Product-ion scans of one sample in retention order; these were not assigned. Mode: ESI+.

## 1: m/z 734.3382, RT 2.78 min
mass/charge  height
93.033  3
121.065  4
149.059  14
153.090  3
161.059  3
167.070  100
168.074  5
177.054  9
181.086  25
193.086  12
209.080  10
211.096  29

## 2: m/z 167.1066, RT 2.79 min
mass/charge  height
55.018  4
55.055  5
69.070  17
71.050  5
79.055  19
81.070  5
83.050  14
84.960  4
93.070  19
95.086  7
97.065  9
105.070  8
107.086  100
108.089  7
111.044  5
121.101  27
123.080  5
131.085  5
139.112  15
149.096  31
157.011  4
167.106  25

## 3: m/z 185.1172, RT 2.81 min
mass/charge  height
55.055  17
69.070  75
71.050  18
87.044  24
87.081  17
93.070  27
95.086  17
97.065  20
99.044  20
100.051  36
101.023  26
107.086  76
111.044  27
113.060  100
114.066  21
117.980  21
121.101  46
125.096  52
139.112  90
140.082  20
149.096  32
167.107  26

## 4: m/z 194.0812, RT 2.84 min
mass/charge  height
80.050  18
81.070  4
87.044  100
93.070  4
105.070  10
107.050  3
108.044  72
109.958  5
116.929  3
120.081  3
133.101  3
135.044  9
136.076  54
145.028  9
148.075  10
161.060  8
164.070  10
166.086  73
166.995  12
177.054  12
185.005  12
188.925  4

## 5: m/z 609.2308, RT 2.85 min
mass/charge  height
65.074  16
114.091  27
177.053  5
209.165  4
211.041  3
228.159  5
300.030  2
341.243  3
367.116  3
379.115  6
382.140  22
383.145  10
394.138  26
395.140  5
397.126  26
411.142  5
412.148  100
413.152  15
609.227  21

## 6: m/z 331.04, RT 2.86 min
mass/charge  height
69.070  2
88.112  2
96.081  3
114.091  39
271.023  14
285.852  6
299.018  100
300.022  14
316.021  53
316.056  4
317.024  2
322.249  2
331.044  63

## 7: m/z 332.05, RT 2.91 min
mass/charge  height
253.012  3
271.023  18
272.027  5
283.994  2
299.018  100
300.022  39
300.996  2
301.025  4
316.021  55
317.024  21
318.026  2
332.047  23

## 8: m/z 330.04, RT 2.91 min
mass/charge  height
114.091  6
271.023  13
299.018  100
300.026  3
315.013  26
316.021  51
330.037  18

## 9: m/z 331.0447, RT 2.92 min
mass/charge  height
271.023  14
299.018  100
300.022  12
315.013  8
316.021  51
317.024  6
331.045  59

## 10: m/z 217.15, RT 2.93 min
mass/charge  height
69.070  32
70.074  4
148.087  100
149.091  18

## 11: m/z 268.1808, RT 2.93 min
mass/charge  height
74.097  100
75.100  3
175.123  13
195.092  43
196.095  4
268.181  14

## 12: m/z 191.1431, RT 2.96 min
mass/charge  height
67.055  15
71.050  34
85.065  17
93.070  13
95.049  13
95.086  12
97.065  15
105.070  23
107.086  71
109.065  12
109.101  77
119.086  13
121.101  55
123.081  25
131.086  45
133.101  38
135.080  42
145.101  14
147.117  28
149.132  19
173.132  60
191.143  100

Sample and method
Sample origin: Euphorbiaceae
MS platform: Q-Exactive Plus
Preparation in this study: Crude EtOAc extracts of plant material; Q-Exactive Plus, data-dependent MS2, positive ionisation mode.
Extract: ethyl acetate
Material: plant crude extract
Setting: New Caledonia
Method: Q-Exactive Plus, ddMS2, positive mode
Data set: New Caledonian Euphorbiaceae part1
Repository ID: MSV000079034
